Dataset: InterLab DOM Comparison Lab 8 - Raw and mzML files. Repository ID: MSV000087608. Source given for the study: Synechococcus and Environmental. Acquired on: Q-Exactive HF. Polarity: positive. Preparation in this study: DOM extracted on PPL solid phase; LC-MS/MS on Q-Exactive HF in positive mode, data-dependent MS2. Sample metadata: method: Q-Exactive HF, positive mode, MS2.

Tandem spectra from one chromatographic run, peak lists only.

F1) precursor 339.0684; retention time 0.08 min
peak	Product m/z	Int.
1	61.9023	4
2	62.0264	3
3	84.9602	68
4	101.0548	3
5	102.9707	12
6	120.1078	3
7	120.9814	5
8	221.1524	26
9	270.0477	4
10	288.0574	25
11	293.7673	4
12	298.0416	18
13	301.8587	4
14	306.0690	6
15	314.9099	4
16	315.8862	6
17	316.0524	100
18	334.0631	24
19	339.0685	5

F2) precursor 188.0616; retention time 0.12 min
peak	Product m/z	Int.
1	55.9351	11
2	56.9355	6
3	57.0706	100
4	84.0450	4
5	90.9481	7
6	105.9350	6
7	106.9355	4
8	120.9752	4
9	123.9454	15
10	124.9458	5
11	128.0706	4
12	128.9508	7
13	129.9510	4
14	135.9452	5
15	137.0144	21
16	146.0197	23
17	146.9612	8
18	147.9622	4
19	153.9559	5
20	156.0405	6
21	163.9402	12
22	164.9415	11
23	164.9485	4
24	165.0457	63
25	170.0810	4
26	174.0509	47
27	181.9509	12
28	182.9520	14

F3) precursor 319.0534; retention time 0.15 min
peak	Product m/z	Int.
1	54.0361	5
2	57.0706	8
3	61.8871	5
4	64.0268	5
5	76.9841	5
6	91.0922	5
7	109.9589	5
8	111.1243	5
9	126.1317	5
10	160.1349	5
11	178.9438	5
12	231.9951	100
13	250.0056	83
14	255.0108	40
15	273.0215	19
16	301.6868	6

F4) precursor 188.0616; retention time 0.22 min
peak	Product m/z	Int.
1	55.9351	11
2	56.9356	4
3	57.0706	100
4	84.0449	4
5	90.9482	4
6	105.9351	7
7	106.9355	3
8	118.9427	3
9	119.9755	4
10	123.9456	11
11	124.9459	6
12	126.0552	3
13	128.0707	5
14	128.9509	5
15	136.9533	4
16	137.0144	28
17	146.0196	18
18	146.9613	6
19	156.0406	7
20	163.9398	10
21	164.9405	8
22	164.9486	3
23	165.0457	56
24	170.0814	4
25	170.1177	3
26	174.0509	41
27	181.9506	8
28	182.9521	9

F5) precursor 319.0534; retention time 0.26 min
peak	Product m/z	Int.
1	174.9324	4
2	197.0560	4
3	213.9846	4
4	221.2087	9
5	221.2219	22
6	224.7976	4
7	231.9950	100
8	240.0081	8
9	250.0054	71
10	255.0107	29
11	273.0216	10
12	296.0707	5
13	301.6970	6

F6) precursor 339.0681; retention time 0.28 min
peak	Product m/z	Int.
1	84.9602	65
2	102.9706	13
3	120.9809	7
4	270.0475	4
5	288.0574	27
6	298.0413	17
7	301.6951	5
8	306.0677	9
9	315.8858	4
10	316.0310	4
11	316.0524	100
12	334.0627	21
13	339.0684	7

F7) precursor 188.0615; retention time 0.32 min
peak	Product m/z	Int.
1	55.9351	9
2	56.9355	5
3	57.0706	100
4	84.0448	3
5	90.9482	5
6	95.0495	4
7	105.9350	7
8	119.9677	3
9	119.9752	4
10	120.9754	4
11	123.9454	12
12	124.9460	4
13	126.0549	4
14	128.0708	5
15	128.9509	4
16	137.0145	24
17	146.0197	15
18	146.9612	5
19	147.9635	5
20	153.9556	4
21	156.0405	6
22	163.9402	12
23	164.9412	9
24	165.0457	54
25	170.1175	3
26	174.0509	40
27	181.9506	7
28	182.9523	10

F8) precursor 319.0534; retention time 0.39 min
peak	Product m/z	Int.
1	57.0706	7
2	185.2203	4
3	195.9752	4
4	212.7504	4
5	213.9842	11
6	220.9269	14
7	220.9450	16
8	220.9574	12
9	220.9680	10
10	220.9776	8
11	231.9950	100
12	235.8177	5
13	240.0084	7
14	250.0054	79
15	255.0109	35
16	256.2838	4
17	265.2723	4
18	272.8777	5
19	273.0215	19
20	296.0714	6
21	301.6898	6
22	303.9140	4

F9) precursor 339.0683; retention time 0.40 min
peak	Product m/z	Int.
1	51.9727	3
2	84.9602	56
3	102.9706	16
4	120.9808	5
5	124.0655	4
6	150.0555	3
7	246.1096	3
8	288.0573	23
9	298.0418	20
10	299.9875	3
11	301.6929	6
12	306.0681	10
13	315.8852	8
14	316.0525	100
15	316.0737	4
16	323.0573	3
17	334.0629	26
18	336.2159	3
19	339.0687	5

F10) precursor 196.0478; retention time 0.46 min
peak	Product m/z	Int.
1	57.0706	52
2	72.9376	12
3	90.9481	10
4	109.9589	4
5	113.9639	100
6	119.9511	7
7	125.9643	9
8	126.9722	7
9	131.9510	7
10	131.9742	72
11	136.0758	5
12	139.0695	4
13	140.9515	3
14	141.0005	4
15	143.9745	4
16	144.9825	7
17	145.0004	6
18	149.9613	16
19	154.9666	4
20	154.9905	8
21	167.9721	7
22	172.9773	26
23	177.9671	5
24	190.9880	5

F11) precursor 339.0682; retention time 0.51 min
peak	Product m/z	Int.
1	84.9602	66
2	88.0752	4
3	102.9706	12
4	120.9810	5
5	124.0633	4
6	184.0664	5
7	198.1940	4
8	233.1175	3
9	255.8528	3
10	261.2802	3
11	270.0476	3
12	279.8885	4
13	288.0575	27
14	298.0418	15
15	301.6934	5
16	306.0676	16
17	315.8864	4
18	316.0310	4
19	316.0522	100
20	328.7310	4
21	334.0623	18
22	339.0691	5

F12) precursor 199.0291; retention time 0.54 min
peak	Product m/z	Int.
1	78.9975	4
2	97.0080	9
3	106.9922	59
4	125.0026	100
5	158.0028	97
6	176.0133	52

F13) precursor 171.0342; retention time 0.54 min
peak	Product m/z	Int.
1	78.9976	9
2	88.9531	5
3	97.0080	39
4	102.0222	6
5	112.0065	7
6	120.0237	27
7	130.0079	61
8	130.0168	55
9	148.0184	100

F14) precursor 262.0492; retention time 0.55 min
peak	Product m/z	Int.
1	216.0174	35
2	220.9721	5
3	234.0279	32
4	239.0333	100
5	257.0439	37

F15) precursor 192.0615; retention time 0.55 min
peak	Product m/z	Int.
1	82.0143	4
2	100.0247	8
3	110.0090	17
4	128.0193	100
5	146.0297	17
6	151.0352	5

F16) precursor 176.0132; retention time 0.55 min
peak	Product m/z	Int.
1	78.9976	4
2	97.0080	15
3	106.9922	45
4	125.0025	100
5	148.0184	4
6	158.0027	43
7	176.0133	29

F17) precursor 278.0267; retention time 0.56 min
peak	Product m/z	Int.
1	84.9603	4
2	208.9548	11
3	213.9842	8
4	218.9357	4
5	231.9949	100
6	236.9205	4
7	236.9492	24
8	250.0054	73
9	254.9600	4
10	255.0108	16
11	259.9656	3
12	272.9632	5
13	273.0214	7

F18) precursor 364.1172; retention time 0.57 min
peak	Product m/z	Int.
1	201.1235	4
2	216.0171	4
3	234.0276	5
4	244.0124	14
5	262.0228	13
6	272.0801	5
7	290.0904	15
8	300.0746	90
9	304.9233	4
10	318.0853	100
11	322.9361	5
12	323.0908	4
13	340.9442	4

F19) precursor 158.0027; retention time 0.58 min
peak	Product m/z	Int.
1	78.9976	11
2	95.0496	7
3	97.0080	23
4	106.9922	67
5	125.0026	100
6	141.0004	6
7	158.0028	5

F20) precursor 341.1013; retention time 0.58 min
peak	Product m/z	Int.
1	140.0164	3
2	162.0760	9
3	215.9502	6
4	216.0174	6
5	234.0280	5
6	244.0123	15
7	262.0229	16
8	272.0800	6
9	282.0638	5
10	290.0904	19
11	300.0747	90
12	318.0853	100
13	323.0911	4
14	341.1019	3

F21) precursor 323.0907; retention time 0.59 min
peak	Product m/z	Int.
1	140.0165	6
2	146.0813	3
3	216.0175	11
4	234.0279	11
5	244.0124	18
6	262.0229	23
7	272.0801	9
8	282.0654	4
9	290.0905	26
10	300.0753	80
11	318.0855	100
12	323.0926	3

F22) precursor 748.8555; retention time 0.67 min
peak	Product m/z	Int.
1	73.0751	5
2	73.9801	5
3	75.0849	5
4	87.9058	5
5	90.9771	69
6	98.9565	5
7	158.9641	48
8	178.9204	5
9	204.9571	6
10	216.8399	91
11	224.9352	11
12	226.9511	100
13	252.9509	5
14	272.9438	29
15	292.9235	23
16	301.7013	10
17	340.9306	5
18	360.9092	9
19	362.9262	8
20	372.9976	6
21	408.9182	15
22	428.8970	7
23	430.9127	9

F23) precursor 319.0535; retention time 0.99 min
peak	Product m/z	Int.
1	213.9840	7
2	218.2147	4
3	218.2280	11
4	231.9950	100
5	237.0011	3
6	250.0055	89
7	255.0108	46
8	273.0215	20
9	278.0268	4

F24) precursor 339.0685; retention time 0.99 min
peak	Product m/z	Int.
1	84.9603	66
2	102.9707	13
3	120.9810	6
4	288.0575	25
5	298.0417	17
6	306.0681	11
7	316.0525	100
8	334.0631	21
9	339.0678	7

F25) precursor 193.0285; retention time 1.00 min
peak	Product m/z	Int.
1	107.9602	100
2	110.9757	16
3	128.9860	46
4	146.9964	82
5	151.9496	32
6	152.0018	4
7	164.9845	6
8	165.0070	9
9	169.9601	33
10	170.0123	8
11	170.0338	5

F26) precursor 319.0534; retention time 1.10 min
peak	Product m/z	Int.
1	213.9845	7
2	216.1582	10
3	216.1714	23
4	231.9950	100
5	237.0010	3
6	250.0054	75
7	255.0107	39
8	273.0214	15
9	278.0266	4
10	296.0705	6
11	301.6996	5

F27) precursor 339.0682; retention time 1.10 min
peak	Product m/z	Int.
1	84.9602	68
2	102.9706	17
3	120.9808	7
4	220.0341	11
5	288.0572	25
6	298.0416	20
7	306.0681	12
8	315.8853	5
9	316.0523	100
10	334.0629	24
11	339.0679	4

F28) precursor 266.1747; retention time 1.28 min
peak	Product m/z	Int.
1	97.0288	6
2	132.0255	4
3	138.0257	6
4	147.0307	17
5	148.0384	3
6	156.0359	6
7	168.0361	5
8	175.0439	12
9	184.0491	100
10	187.9713	4
11	193.0544	20
12	220.9260	5
13	220.9539	3
14	234.0971	5
15	266.1746	71

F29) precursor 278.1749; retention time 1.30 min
peak	Product m/z	Int.
1	88.0523	2
2	90.9482	2
3	131.9504	2
4	144.9582	3
5	149.9611	2
6	173.9607	4
7	184.9530	1
8	185.9608	3
9	187.9765	5
10	199.9767	8
11	203.9714	3
12	213.9227	7
13	213.9847	3
14	215.9709	1
15	217.9868	3
16	220.9155	1
17	220.9320	5
18	220.9466	2
19	220.9575	3
20	220.9674	2
21	231.9330	1
22	231.9950	39
23	236.9382	1
24	245.9823	3
25	250.0056	27
26	255.0106	6
27	273.0211	3
28	278.1747	100

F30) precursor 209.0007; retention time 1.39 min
peak	Product m/z	Int.
1	57.0706	7
2	84.9603	5
3	121.0650	3
4	144.9582	76
5	149.0959	4
6	150.0912	11
7	162.9688	37
8	163.0279	4
9	163.1119	3
10	165.0457	9
11	167.9742	100
12	171.0235	4
13	174.0513	6
14	185.9848	29
15	191.1177	4
16	209.0000	4

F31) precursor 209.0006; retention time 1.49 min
peak	Product m/z	Int.
1	57.0707	4
2	144.9582	65
3	162.9688	50
4	167.9742	100
5	185.9847	33
6	209.0013	3

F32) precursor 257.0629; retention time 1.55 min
peak	Product m/z	Int.
1	56.0542	2
2	81.9136	2
3	110.0602	2
4	112.0628	2
5	115.9640	2
6	161.1328	2
7	180.2293	2
8	207.7909	2
9	210.8276	2
10	212.1172	2
11	223.8905	3
12	225.7439	2
13	232.2005	2
14	239.9971	2
15	253.1873	2
16	257.0629	100

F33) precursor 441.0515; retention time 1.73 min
peak	Product m/z	Int.
1	168.0656	1
2	211.0712	2
3	217.8089	1
4	223.1075	3
5	226.0709	3
6	227.1026	2
7	237.0870	2
8	239.1024	2
9	241.1185	2
10	253.1183	3
11	258.0970	3
12	265.1180	2
13	267.1337	2
14	268.1053	2
15	271.0922	2
16	283.1286	45
17	285.1443	25
18	297.1442	2
19	299.1234	4
20	313.1392	7
21	314.1472	2
22	441.0513	100

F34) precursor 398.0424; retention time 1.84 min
peak	Product m/z	Int.
1	217.0389	3
2	220.9348	11
3	220.9495	4
4	220.9597	4
5	220.9700	4
6	264.9686	9
7	282.9790	32
8	296.9948	6
9	300.9899	19
10	357.0159	82
11	375.0264	100
12	398.0422	11

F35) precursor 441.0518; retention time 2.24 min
peak	Product m/z	Int.
1	70.0659	1
2	90.0554	1
3	112.1093	1
4	126.0549	2
5	132.8888	1
6	165.0742	1
7	211.0702	1
8	213.0870	1
9	218.0974	9
10	218.1109	4
11	223.1079	1
12	226.0706	2
13	237.0869	2
14	241.1181	2
15	251.1026	1
16	253.1183	2
17	258.0970	2
18	267.1338	2
19	283.1288	28
20	285.1443	15
21	299.1234	3
22	301.6884	2
23	303.3048	1
24	313.1400	5
25	314.1479	2
26	321.6790	1
27	359.7730	1
28	441.0518	100

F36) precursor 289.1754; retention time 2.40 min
peak	Product m/z	Int.
1	86.0970	4
2	176.0918	7
3	229.1335	6
4	257.1283	100

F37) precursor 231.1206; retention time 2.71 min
peak	Product m/z	Int.
1	70.0657	5
2	72.0814	8
3	83.0497	8
4	84.0813	5
5	91.0547	7
6	95.0496	4
7	97.0287	6
8	111.0442	11
9	127.0389	4
10	130.0860	4
11	135.0808	5
12	139.0390	7
13	141.0004	7
14	153.0548	13
15	158.0267	9
16	159.0802	4
17	167.0705	4
18	171.0648	4
19	171.0806	4
20	173.1073	4
21	185.0957	4
22	189.1025	7
23	199.1231	6
24	203.1071	6
25	213.0756	6
26	213.0908	6
27	214.0888	9
28	231.1208	100

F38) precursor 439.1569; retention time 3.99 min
peak	Product m/z	Int.
1	215.1067	24
2	229.0859	29
3	241.0858	27
4	255.1014	31
5	271.0954	28
6	283.0963	29
7	287.0912	32
8	287.1277	24
9	297.1116	29
10	301.6979	25
11	315.0850	23
12	325.1076	31
13	329.1020	35
14	357.0973	30
15	357.1336	44
16	361.0910	27
17	362.1237	25
18	375.1091	37
19	375.1456	40
20	385.1279	23
21	389.1294	31
22	403.1027	33
23	403.1393	49
24	407.1074	33
25	407.1440	77
26	421.1186	52
27	421.1565	100
28	421.1912	24

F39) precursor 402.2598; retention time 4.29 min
peak	Product m/z	Int.
1	84.0451	13
2	86.0970	58
3	98.0606	9
4	116.0709	29
5	146.1176	33
6	148.9600	13
7	152.1071	7
8	166.1227	8
9	184.1337	16
10	197.1288	24
11	211.1441	57
12	220.9425	17
13	229.1548	100
14	239.1391	26
15	257.1496	50
16	271.1651	12
17	275.0917	8
18	289.1068	8
19	307.1173	7
20	335.1132	9
21	349.1268	14
22	349.1650	6
23	367.1027	10
24	367.1396	25
25	384.2487	11
26	385.1124	7
27	385.1489	12
28	402.2633	68

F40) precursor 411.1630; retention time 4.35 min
peak	Product m/z	Int.
1	215.1069	31
2	227.1068	26
3	231.1015	26
4	241.0856	27
5	241.1225	27
6	243.1015	35
7	259.0962	32
8	269.1169	26
9	273.1117	32
10	287.0907	30
11	287.1282	26
12	301.1052	34
13	315.0854	34
14	315.1213	34
15	319.1181	30
16	329.1374	31
17	333.0948	41
18	333.1336	31
19	347.1096	40
20	347.1474	39
21	361.1292	31
22	365.1233	38
23	375.1060	39
24	375.1427	44
25	379.1490	53
26	393.1149	53
27	393.1592	43
28	411.1639	100

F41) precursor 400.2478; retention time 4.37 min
peak	Product m/z	Int.
1	117.0551	6
2	163.0756	6
3	243.1019	6
4	273.1123	7
5	287.0921	8
6	301.6941	6
7	305.1031	10
8	308.1135	8
9	319.1182	9
10	322.1294	9
11	323.1131	7
12	336.1105	9
13	336.1452	6
14	337.1289	12
15	347.1134	10
16	347.1489	9
17	350.1229	14
18	351.1085	7
19	364.1422	6
20	365.1233	28
21	365.1595	17
22	368.0991	6
23	368.1339	18
24	382.1157	13
25	382.1476	18
26	383.1335	18
27	383.1703	7
28	400.2490	100

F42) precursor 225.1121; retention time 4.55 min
peak	Product m/z	Int.
1	93.0703	12
2	95.0496	14
3	107.0858	12
4	109.0652	16
5	111.0444	25
6	111.0809	17
7	119.0858	26
8	121.1014	24
9	123.0807	30
10	137.0598	16
11	137.0962	20
12	147.0805	41
13	151.0754	40
14	153.0546	11
15	161.0961	11
16	165.0546	23
17	165.0911	67
18	167.0703	18
19	175.0754	34
20	179.0705	16
21	179.1066	34
22	189.0909	12
23	193.0498	14
24	193.0863	49
25	207.1017	58
26	207.1381	19
27	215.8910	40
28	225.1109	100

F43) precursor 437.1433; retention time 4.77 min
peak	Product m/z	Int.
1	220.9290	18
2	220.9446	19
3	239.1069	16
4	253.1224	16
5	267.1023	19
6	271.0966	16
7	285.1119	23
8	299.1281	17
9	313.1073	20
10	327.1212	24
11	331.1150	21
12	341.1015	29
13	341.1362	19
14	345.1340	24
15	355.1181	18
16	355.1541	20
17	359.1107	30
18	373.1266	26
19	377.1249	18
20	387.1088	22
21	391.1404	28
22	401.1216	20
23	401.1582	20
24	405.1263	20
25	405.1634	22
26	419.1359	47
27	419.1726	30
28	437.1441	100

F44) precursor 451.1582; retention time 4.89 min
peak	Product m/z	Int.
1	167.0705	15
2	220.9493	30
3	267.1018	19
4	281.1180	15
5	285.1126	17
6	295.0970	16
7	313.1075	16
8	327.1215	24
9	341.1390	20
10	355.1167	27
11	359.1137	17
12	359.1483	22
13	369.1335	17
14	369.1701	17
15	373.1252	26
16	387.1108	16
17	387.1448	33
18	391.1402	18
19	401.1264	16
20	405.1179	14
21	405.1550	32
22	415.1399	28
23	415.1763	15
24	419.1421	33
25	433.1140	21
26	433.1537	47
27	433.1901	18
28	451.1629	100

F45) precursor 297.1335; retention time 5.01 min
peak	Product m/z	Int.
1	145.1013	18
2	149.0596	16
3	159.0805	24
4	163.0755	27
5	173.0964	29
6	177.0545	18
7	177.0912	38
8	191.0707	27
9	191.1068	37
10	201.0912	27
11	205.0863	30
12	205.1222	19
13	219.0654	24
14	219.1017	55
15	220.9336	21
16	223.0965	21
17	233.1174	39
18	237.0759	24
19	237.1122	44
20	247.0966	37
21	251.0917	20
22	251.1281	30
23	261.1119	19
24	265.0700	17
25	265.1056	34
26	279.1228	52
27	279.1580	17
28	297.1320	100

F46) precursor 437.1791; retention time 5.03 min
peak	Product m/z	Int.
1	220.9395	45
2	257.1168	35
3	267.1016	33
4	271.0968	33
5	285.1111	38
6	295.1324	34
7	299.0915	33
8	313.1060	36
9	313.1424	38
10	327.1230	31
11	331.1158	34
12	341.1381	46
13	345.1308	39
14	355.1540	33
15	359.1107	53
16	359.1475	34
17	373.1264	56
18	373.1641	55
19	377.1242	31
20	387.1041	37
21	391.1372	46
22	401.1240	34
23	401.1600	52
24	405.1169	56
25	405.1640	56
26	419.1350	73
27	419.1710	72
28	437.1844	100

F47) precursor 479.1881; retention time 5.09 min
peak	Product m/z	Int.
1	225.0908	45
2	253.1227	43
3	265.1224	57
4	271.0955	42
5	281.1176	50
6	311.1282	54
7	323.1273	49
8	337.1069	45
9	341.1022	51
10	355.1177	66
11	355.1544	44
12	383.1129	57
13	383.1503	50
14	397.1647	43
15	401.1243	100
16	401.1620	61
17	415.1414	71
18	415.1760	60
19	419.1334	52
20	429.1196	62
21	429.1575	49
22	433.1510	53
23	443.1339	53
24	443.1719	67
25	447.1335	82
26	447.1719	58
27	461.1443	97
28	461.1838	80

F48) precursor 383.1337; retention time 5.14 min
peak	Product m/z	Int.
1	189.0909	28
2	203.1067	29
3	214.9250	100
4	215.1067	28
5	217.0861	27
6	231.1014	30
7	245.0805	31
8	245.1176	28
9	259.0963	34
10	263.0915	28
11	273.1121	37
12	277.1067	32
13	287.0914	37
14	287.1285	28
15	291.1217	31
16	305.1019	45
17	305.1375	33
18	319.1173	36
19	319.1532	25
20	323.1101	29
21	333.0963	32
22	333.1326	28
23	337.1274	37
24	347.1494	31
25	351.1042	41
26	365.1227	39
27	365.1584	48
28	383.1299	81

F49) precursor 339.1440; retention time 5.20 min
peak	Product m/z	Int.
1	173.0962	31
2	177.0912	19
3	187.1118	19
4	189.0912	24
5	191.1069	21
6	201.0911	28
7	205.0862	22
8	215.1068	31
9	217.8445	39
10	219.1017	37
11	229.0858	20
12	233.0809	21
13	233.1173	30
14	243.1013	24
15	247.0966	33
16	247.1328	23
17	261.0759	20
18	261.1122	53
19	265.1071	20
20	275.1276	34
21	279.1228	36
22	289.1066	28
23	293.1372	33
24	303.1224	28
25	307.1148	32
26	321.1318	53
27	321.1697	19
28	339.1408	100

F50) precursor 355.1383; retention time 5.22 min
peak	Product m/z	Int.
1	173.0964	29
2	175.0753	26
3	189.0911	44
4	203.1062	32
5	216.0014	73
6	217.0861	46
7	219.1017	27
8	221.0810	29
9	231.1017	57
10	235.0970	36
11	245.0806	33
12	245.1167	32
13	249.1127	44
14	259.0968	46
15	263.0916	35
16	263.1273	26
17	273.1121	26
18	276.9970	41
19	277.1071	66
20	291.0854	28
21	291.1224	54
22	295.1171	36
23	305.1022	54
24	309.1317	42
25	319.1174	42
26	323.1102	46
27	337.1268	72
28	355.1354	100

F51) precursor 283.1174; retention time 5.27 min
peak	Product m/z	Int.
1	107.0860	16
2	111.0446	14
3	121.0649	14
4	133.1012	17
5	135.0805	19
6	149.0963	15
7	161.0962	23
8	163.0754	37
9	177.0910	43
10	181.0607	20
11	181.0860	15
12	187.0752	15
13	191.0703	29
14	191.1066	24
15	195.1019	19
16	205.0860	61
17	205.1220	19
18	209.0809	19
19	219.1016	24
20	220.9397	19
21	223.0967	57
22	233.0809	30
23	233.1172	14
24	237.1124	30
25	251.0912	45
26	265.1073	41
27	265.1429	31
28	283.1161	100
